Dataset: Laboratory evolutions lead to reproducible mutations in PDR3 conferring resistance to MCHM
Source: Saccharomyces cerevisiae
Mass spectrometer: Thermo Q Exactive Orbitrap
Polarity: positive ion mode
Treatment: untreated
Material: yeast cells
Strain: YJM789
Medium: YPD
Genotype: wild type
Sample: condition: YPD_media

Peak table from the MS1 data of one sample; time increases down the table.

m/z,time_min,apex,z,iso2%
459.220,0.29,1.1e5,-,-
246.243,0.29,1.0e5,-,-
477.230,0.29,8.9e4,-,-
556.442,0.29,8.8e4,-,-
244.227,0.29,8.5e4,-,-
173.129,0.30,1.4e6,-,-
525.304,0.30,4.0e5,1,-
205.962,0.30,3.5e5,-,-
711.393,0.30,2.3e5,1,-
174.014,0.30,2.1e5,-,-
397.184,0.30,1.7e5,-,-
247.075,0.30,1.7e5,-,-
336.117,0.30,1.5e5,-,-
145.979,0.30,1.3e5,-,-
369.225,0.30,1.3e5,-,-
156.078,0.30,1.2e5,-,-
345.152,0.30,1.1e5,-,-
395.168,0.30,9.7e4,-,-
126.103,0.30,9.4e4,-,-
550.629,0.32,2.4e6,1,8
211.108,0.32,6.6e5,-,-
274.274,0.32,5.4e5,1,-
189.988,0.32,3.5e5,-,-
159.113,0.32,2.9e5,-,-
261.091,0.32,2.7e5,-,-
201.033,0.32,2.5e5,-,-
242.100,0.32,2.1e5,-,-
138.078,0.32,2.0e5,-,-
131.047,0.32,1.9e5,-,-
300.290,0.32,1.8e5,-,-
397.220,0.32,1.7e5,-,-
385.184,0.32,1.6e5,-,-
245.059,0.32,1.6e5,-,-
453.210,0.32,1.3e5,-,-
336.153,0.32,1.3e5,-,-
403.194,0.32,1.3e5,-,-
317.134,0.32,1.2e5,-,-
201.070,0.32,1.2e5,-,-
318.191,0.32,1.1e5,-,-
144.976,0.32,1.1e5,-,-
116.082,0.32,1.1e5,-,-
375.345,0.32,1.0e5,-,-
314.171,0.32,9.9e4,-,-
427.230,0.32,7.3e4,-,-
144.066,0.33,1.7e6,1,-
84.045,0.33,9.2e5,-,-
239.100,0.33,7.0e5,-,-
437.194,0.33,6.1e5,1,-
125.083,0.33,5.8e5,-,-
372.347,0.33,3.2e5,-,-
123.048,0.33,3.2e5,-,-
523.325,0.33,3.0e5,-,-
579.387,0.33,3.0e5,-,-
130.087,0.33,2.8e5,-,-
113.035,0.33,2.3e5,-,-
120.066,0.33,1.7e5,-,-
322.137,0.33,1.6e5,-,-
443.225,0.33,1.5e5,-,-
285.335,0.33,1.4e5,-,-
362.169,0.33,1.3e5,-,-
415.194,0.33,1.2e5,-,-
288.253,0.33,1.2e5,-,-
569.382,0.33,1.1e5,-,-
310.138,0.33,9.4e4,-,-
483.256,0.33,7.9e4,-,-
170.093,0.34,7.8e5,-,-
368.425,0.34,7.1e5,1,-
102.056,0.34,2.9e5,-,-
471.220,0.34,2.2e5,-,-
211.069,0.34,1.7e5,-,-
283.127,0.34,1.6e5,-,-
441.210,0.34,1.5e5,-,-
258.077,0.34,1.5e5,-,-
380.179,0.34,1.4e5,-,-
455.225,0.34,1.3e5,-,-
399.199,0.34,1.2e5,-,-
411.199,0.34,1.2e5,-,-
228.106,0.34,1.2e5,-,-
182.081,0.34,8.9e4,-,-
172.061,0.34,8.9e4,-,-
185.092,0.36,2.4e6,-,-
229.119,0.36,1.7e6,-,-
280.137,0.36,1.4e6,-,-
162.076,0.36,1.3e6,-,-
133.061,0.36,4.9e5,-,-
157.097,0.36,4.3e5,-,-
215.103,0.36,2.6e5,-,-
176.092,0.36,2.1e5,-,-
267.078,0.36,1.8e5,-,-
187.108,0.36,1.8e5,-,-
254.111,0.36,1.5e5,-,-
340.394,0.36,1.3e5,-,-
272.259,0.36,1.3e5,-,-
302.196,0.36,1.3e5,-,-
383.204,0.36,1.2e5,-,-
369.188,0.36,1.2e5,-,-
127.051,0.36,1.1e5,-,-
140.082,0.36,9.5e4,-,-
388.233,0.36,8.5e4,-,-
147.077,0.37,1.2e6,-,-
228.135,0.37,1.2e6,1,-
217.119,0.37,8.5e5,-,-
213.087,0.37,6.4e5,-,-
140.068,0.37,3.4e5,-,-
262.119,0.37,3.4e5,-,-
189.087,0.37,3.2e5,-,-
200.103,0.37,3.2e5,-,-
212.090,0.37,2.9e5,-,-
176.038,0.37,2.1e5,-,-
203.103,0.37,2.1e5,-,-
134.081,0.37,2.0e5,-,-
236.096,0.37,1.9e5,-,-
329.157,0.37,1.9e5,-,-
260.067,0.37,1.8e5,-,-
247.129,0.37,1.7e5,-,-
186.076,0.37,1.6e5,-,-
390.248,0.37,1.4e5,-,-
480.426,0.37,1.4e5,-,-
401.266,0.37,1.3e5,-,-
362.217,0.37,1.2e5,-,-
390.212,0.37,1.2e5,-,-
332.207,0.37,1.1e5,-,-
314.342,0.37,1.0e5,-,-
421.317,0.37,1.0e5,-,-
416.215,0.37,9.6e4,-,-
462.271,0.37,9.5e4,-,-
314.196,0.37,9.4e4,-,-
422.275,0.37,9.1e4,-,-
155.107,0.37,9.1e4,-,-
388.269,0.37,8.7e4,-,-
97.065,0.37,8.5e4,-,-
348.202,0.37,8.5e4,-,-
426.270,0.37,8.4e4,-,-
466.410,0.37,8.1e4,-,-
198.186,0.37,7.4e4,-,-
190.108,0.39,2.3e6,-,-
190.071,0.39,7.4e5,-,-
116.071,0.39,5.3e5,-,-
277.086,0.39,4.8e5,-,-
232.129,0.39,2.3e5,-,-
204.087,0.39,1.2e5,-,-
137.096,0.39,1.1e5,-,-
380.228,0.39,9.9e4,-,-
464.286,0.39,9.9e4,-,-
466.265,0.39,7.9e4,-,-
97.040,0.40,2.3e6,-,-
201.233,0.40,1.2e6,-,-
128.144,0.40,4.0e5,-,-
151.062,0.40,1.9e5,-,-
346.223,0.40,1.5e5,-,-
406.244,0.40,1.2e5,-,-
494.296,0.40,9.8e4,-,-
152.949,0.40,8.9e4,-,-
418.280,0.40,7.8e4,-,-
199.108,0.41,2.3e6,1,-
241.170,0.41,7.5e5,-,-
213.124,0.41,7.5e5,-,-
173.092,0.41,2.0e5,-,-
219.186,0.41,1.8e5,-,-
438.343,0.41,1.1e5,-,-
432.295,0.41,8.0e4,-,-
167.155,0.43,9.1e5,-,-
242.150,0.43,5.3e5,-,-
205.170,0.43,5.0e5,-,-
218.103,0.43,3.9e5,-,-
249.054,0.43,1.4e5,-,-
158.191,0.43,1.4e5,-,-
244.206,0.43,1.1e5,-,-
190.993,0.43,9.4e4,-,-
375.345,0.43,9.3e4,-,-
438.270,0.43,8.6e4,-,-
320.288,0.43,8.4e4,-,-
388.394,0.43,7.7e4,-,-
213.139,0.44,2.0e6,-,-
430.244,0.44,9.7e5,-,-
211.127,0.44,6.0e5,-,-
214.119,0.44,4.6e5,-,-
280.181,0.44,3.4e5,-,-
235.039,0.44,1.5e5,-,-
191.155,0.45,2.0e6,1,-
266.165,0.45,1.1e6,-,-
244.264,0.45,3.5e5,-,-
498.327,0.45,1.2e5,-,-
117.066,0.45,9.5e4,-,-
330.227,0.45,7.8e4,-,-
368.264,0.45,7.5e4,-,-
202.217,0.45,7.5e4,-,-
199.123,0.47,2.1e6,-,-
271.181,0.47,3.6e5,-,-
119.046,0.47,2.5e5,-,-
215.155,0.47,2.1e5,-,-
144.081,0.47,1.7e5,-,-
144.175,0.47,1.4e5,-,-
189.139,0.47,1.1e5,-,-
262.180,0.47,1.0e5,-,-
306.264,0.47,8.5e4,-,-
282.106,0.47,8.0e4,-,-
334.338,0.47,7.1e4,-,-
177.139,0.48,1.2e6,-,-
201.087,0.48,1.1e6,-,-
